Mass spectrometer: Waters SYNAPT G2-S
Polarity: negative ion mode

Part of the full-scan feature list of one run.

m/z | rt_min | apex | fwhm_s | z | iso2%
732.514 | 11.96 | 8.1e2 | 8 | - | -
771.518 | 11.96 | 5.7e2 | 13 | - | -
788.537 | 11.96 | 5.7e2 | 14 | - | -
962.616 | 11.96 | 5.4e2 | 15 | 1 | -
638.575 | 11.96 | 5.3e2 | 15 | 1 | -
812.555 | 11.96 | 4.7e2 | 11 | - | -
757.629 | 11.96 | 4.6e2 | 14 | - | -
688.563 | 11.96 | 3.9e2 | 18 | - | -
801.522 | 11.96 | 3.7e2 | 16 | - | -
907.678 | 11.96 | 3.5e2 | 18 | - | -
819.521 | 11.96 | 3.3e2 | 4 | - | -
676.457 | 11.96 | 3.1e2 | 11 | - | -
139.930 | 11.96 | 2.6e2 | 16 | - | -
948.611 | 11.96 | 2.3e2 | 10 | - | -
737.488 | 11.96 | 2.2e2 | 17 | - | -
713.608 | 11.98 | 5.7e2 | 11 | - | -
746.549 | 11.98 | 4.5e2 | 7 | - | -
803.564 | 11.98 | 3.7e2 | 20 | - | -
860.576 | 11.98 | 2.2e2 | 8 | - | -
770.549 | 11.98 | 2.1e2 | 11 | - | -
797.529 | 11.99 | 4.7e2 | 18 | - | -
813.535 | 11.99 | 4.4e2 | 22 | - | -
725.517 | 11.99 | 3.9e2 | 7 | - | -
768.553 | 11.99 | 3.4e2 | 13 | - | -
517.428 | 11.99 | 3.1e2 | 20 | - | -
829.558 | 11.99 | 2.3e2 | 5 | - | -
735.521 | 12.01 | 6.9e2 | 7 | - | -
761.494 | 12.01 | 4.6e2 | 5 | - | -
731.487 | 12.01 | 4.4e2 | 31 | - | -
818.562 | 12.01 | 4.3e2 | 33 | - | -
750.539 | 12.01 | 3.3e2 | 16 | - | -
769.507 | 12.01 | 2.9e2 | 6 | - | -
656.527 | 12.01 | 2.5e2 | 13 | - | -
281.248 | 12.03 | 1.5e3 | 6 | - | -
728.563 | 12.03 | 6.4e2 | 10 | - | -
791.523 | 12.03 | 5.8e2 | 5 | - | -
891.694 | 12.03 | 4.3e2 | 27 | - | -
804.577 | 12.03 | 4.1e2 | 25 | - | -
917.575 | 12.03 | 3.8e2 | 12 | - | -
960.609 | 12.03 | 3.3e2 | 7 | - | -
845.423 | 12.03 | 2.6e2 | 24 | - | -
692.457 | 12.03 | 2.2e2 | 11 | - | -
833.527 | 12.05 | 4.3e2 | 8 | - | -
777.557 | 12.05 | 3.3e2 | 8 | - | -
847.440 | 12.06 | 8.4e2 | 29 | - | -
816.434 | 12.06 | 4.0e2 | 9 | - | -
592.444 | 12.06 | 3.7e2 | 23 | - | -
697.480 | 12.06 | 3.1e2 | 36 | - | -
873.465 | 12.06 | 2.4e2 | 15 | - | -
794.558 | 12.08 | 1.1e3 | 41 | 1 | -
845.686 | 12.08 | 9.8e2 | 21 | 1 | -
135.971 | 12.08 | 9.8e2 | 33 | - | -
945.613 | 12.08 | 6.7e2 | 39 | 1 | -
765.506 | 12.08 | 5.8e2 | 14 | - | -
804.559 | 12.08 | 4.4e2 | 7 | - | -
931.514 | 12.08 | 4.0e2 | 16 | - | -
864.441 | 12.08 | 2.3e2 | 12 | - | -
769.538 | 12.11 | 3.4e2 | 19 | - | -
813.568 | 12.11 | 3.3e2 | 15 | - | -
832.514 | 12.11 | 3.0e2 | 19 | - | -
858.514 | 12.11 | 2.8e2 | 11 | - | -
780.593 | 12.11 | 2.8e2 | 9 | - | -
282.028 | 12.11 | 2.8e2 | 13 | - | -
754.515 | 12.11 | 2.7e2 | 6 | - | -
838.533 | 12.11 | 2.6e2 | 19 | - | -
674.477 | 12.11 | 2.3e2 | 5 | - | -
756.519 | 12.11 | 2.2e2 | 6 | - | -
339.200 | 12.11 | 2.2e2 | 8 | - | -
933.537 | 12.11 | 2.1e2 | 11 | - | -
674.510 | 12.11 | 2.1e2 | 10 | - | -
730.604 | 12.13 | 9.8e2 | 29 | - | -
924.645 | 12.13 | 5.7e2 | 6 | - | -
369.338 | 12.13 | 5.6e2 | 8 | - | -
942.605 | 12.13 | 5.1e2 | 9 | - | -
778.524 | 12.13 | 4.3e2 | 8 | - | -
731.479 | 12.13 | 3.7e2 | 8 | - | -
852.635 | 12.13 | 3.5e2 | 10 | - | -
696.613 | 12.13 | 3.5e2 | 31 | - | -
664.459 | 12.13 | 3.2e2 | 18 | - | -
742.506 | 12.13 | 3.1e2 | 5 | - | -
876.562 | 12.13 | 3.0e2 | 57 | - | -
381.232 | 12.13 | 2.9e2 | 20 | - | -
887.453 | 12.13 | 2.8e2 | 15 | - | -
450.441 | 12.13 | 2.8e2 | 10 | - | -
776.513 | 12.13 | 2.8e2 | 13 | - | -
800.551 | 12.13 | 2.8e2 | 16 | - | -
890.461 | 12.13 | 2.4e2 | 22 | - | -
803.415 | 12.13 | 2.3e2 | 29 | - | -
816.655 | 12.14 | 1.3e3 | 38 | 1 | -
888.571 | 12.14 | 9.1e2 | 7 | - | -
629.514 | 12.14 | 4.3e2 | 13 | - | -
771.562 | 12.14 | 3.3e2 | 29 | - | -
812.571 | 12.14 | 3.1e2 | 8 | - | -
909.539 | 12.14 | 2.6e2 | 6 | - | -
704.576 | 12.16 | 8.2e2 | 11 | 1 | -
917.582 | 12.16 | 8.1e2 | 32 | - | -
713.611 | 12.16 | 6.8e2 | 11 | - | -
774.526 | 12.16 | 6.7e2 | 12 | - | -
839.545 | 12.16 | 3.8e2 | 12 | - | -
563.374 | 12.16 | 3.2e2 | 18 | - | -
864.562 | 12.16 | 2.1e2 | 14 | - | -
806.583 | 12.16 | 2.1e2 | 12 | - | -
794.552 | 12.18 | 7.0e2 | 7 | - | -
729.564 | 12.18 | 6.7e2 | 9 | - | -
730.507 | 12.18 | 6.0e2 | 34 | - | -
749.533 | 12.18 | 5.6e2 | 14 | - | -
815.424 | 12.18 | 4.7e2 | 16 | - | -
863.662 | 12.18 | 4.6e2 | 35 | - | -
803.525 | 12.18 | 3.7e2 | 14 | - | -
553.314 | 12.18 | 3.3e2 | 53 | - | -
833.419 | 12.18 | 3.2e2 | 10 | - | -
934.596 | 12.18 | 3.1e2 | 17 | - | -
918.542 | 12.18 | 2.6e2 | 16 | - | -
791.528 | 12.19 | 6.0e2 | 5 | - | -
691.544 | 12.19 | 4.9e2 | 14 | - | -
889.454 | 12.19 | 4.8e2 | 6 | - | -
796.531 | 12.19 | 3.9e2 | 11 | - | -
321.209 | 12.19 | 3.4e2 | 9 | - | -
792.561 | 12.19 | 3.1e2 | 5 | - | -
765.534 | 12.19 | 3.0e2 | 15 | - | -
700.532 | 12.19 | 2.9e2 | 16 | - | -
692.539 | 12.19 | 2.7e2 | 9 | - | -
799.422 | 12.19 | 2.5e2 | 23 | - | -
903.470 | 12.19 | 2.3e2 | 28 | - | -
784.536 | 12.21 | 1.0e3 | 16 | - | -
817.551 | 12.21 | 5.3e2 | 5 | - | -
732.585 | 12.21 | 3.5e2 | 23 | - | -
762.545 | 12.21 | 3.4e2 | 6 | - | -
793.556 | 12.21 | 3.0e2 | 11 | - | -
826.558 | 12.21 | 2.7e2 | 22 | - | -
825.483 | 12.21 | 2.4e2 | 7 | - | -
726.515 | 12.21 | 2.1e2 | 9 | - | -
862.661 | 12.23 | 8.8e2 | 29 | - | -
812.547 | 12.23 | 6.9e2 | 9 | - | -
734.499 | 12.23 | 6.3e2 | 16 | - | -
663.441 | 12.23 | 3.9e2 | 8 | - | -
799.464 | 12.23 | 3.8e2 | 16 | - | -
769.501 | 12.23 | 3.2e2 | 26 | - | -
943.603 | 12.23 | 3.1e2 | 9 | - | -
831.446 | 12.23 | 2.8e2 | 8 | - | -
884.537 | 12.23 | 2.6e2 | 19 | - | -
818.459 | 12.23 | 2.2e2 | 6 | - | -
143.923 | 12.23 | 2.2e2 | 17 | - | -
785.525 | 12.25 | 4.5e2 | 14 | - | -
664.485 | 12.25 | 3.3e2 | 12 | - | -
772.520 | 12.25 | 2.8e2 | 14 | - | -
449.436 | 12.26 | 1.1e3 | 22 | 1 | -
463.451 | 12.26 | 5.9e2 | 28 | - | -
962.621 | 12.26 | 4.0e2 | 13 | - | -
784.510 | 12.26 | 3.4e2 | 7 | - | -
325.184 | 12.26 | 3.2e2 | 38 | - | -
695.472 | 12.26 | 3.1e2 | 12 | - | -
465.395 | 12.26 | 2.8e2 | 13 | - | -
785.551 | 12.26 | 2.5e2 | 10 | - | -
777.546 | 12.26 | 2.1e2 | 7 | - | -
854.668 | 12.26 | 2.1e2 | 8 | - | -
729.597 | 12.29 | 1.4e3 | 23 | - | -
718.524 | 12.29 | 4.9e2 | 12 | - | -
889.446 | 12.29 | 4.6e2 | 7 | - | -
763.406 | 12.29 | 4.6e2 | 12 | - | -
677.502 | 12.29 | 4.1e2 | 16 | - | -
797.543 | 12.29 | 3.7e2 | 35 | - | -
833.427 | 12.29 | 3.4e2 | 7 | - | -
792.532 | 12.29 | 2.9e2 | 13 | - | -
776.515 | 12.29 | 2.5e2 | 13 | - | -
706.471 | 12.29 | 2.4e2 | 31 | - | -
931.526 | 12.29 | 2.1e2 | 8 | - | -
712.608 | 12.31 | 1.5e3 | 23 | 1 | -
704.579 | 12.31 | 7.1e2 | 13 | - | -
309.171 | 12.31 | 5.4e2 | 9 | - | -
880.660 | 12.31 | 4.1e2 | 20 | - | -
833.611 | 12.31 | 3.5e2 | 13 | - | -
323.189 | 12.31 | 3.3e2 | 8 | - | -
773.581 | 12.31 | 2.9e2 | 15 | - | -
852.625 | 12.31 | 2.6e2 | 14 | - | -
778.529 | 12.33 | 6.8e2 | 17 | - | -
764.539 | 12.33 | 5.4e2 | 11 | - | -
718.597 | 12.33 | 4.6e2 | 5 | - | -
777.418 | 12.33 | 3.8e2 | 22 | - | -
918.585 | 12.33 | 3.4e2 | 24 | - | -
719.544 | 12.33 | 2.4e2 | 14 | - | -
672.467 | 12.33 | 2.2e2 | 30 | - | -
136.892 | 12.34 | 8.7e2 | 49 | - | -
796.542 | 12.34 | 3.9e2 | 19 | - | -
237.037 | 12.34 | 2.4e2 | 6 | - | -
816.547 | 12.34 | 2.3e2 | 37 | - | -
846.549 | 12.34 | 2.3e2 | 30 | - | -
733.599 | 12.34 | 2.1e2 | 10 | - | -
799.537 | 12.36 | 4.5e2 | 9 | - | -
730.572 | 12.36 | 3.6e2 | 20 | - | -
852.635 | 12.36 | 3.6e2 | 12 | - | -
549.360 | 12.36 | 3.2e2 | 22 | - | -
675.470 | 12.36 | 2.6e2 | 13 | - | -
746.570 | 12.36 | 2.3e2 | 8 | - | -
839.558 | 12.36 | 2.3e2 | 19 | - | -
916.579 | 12.38 | 1.1e3 | 34 | - | -
678.602 | 12.38 | 6.0e2 | 9 | 1 | -
859.537 | 12.38 | 4.6e2 | 16 | - | -
794.522 | 12.38 | 3.1e2 | 5 | - | -
100.926 | 12.38 | 2.8e2 | 21 | - | -
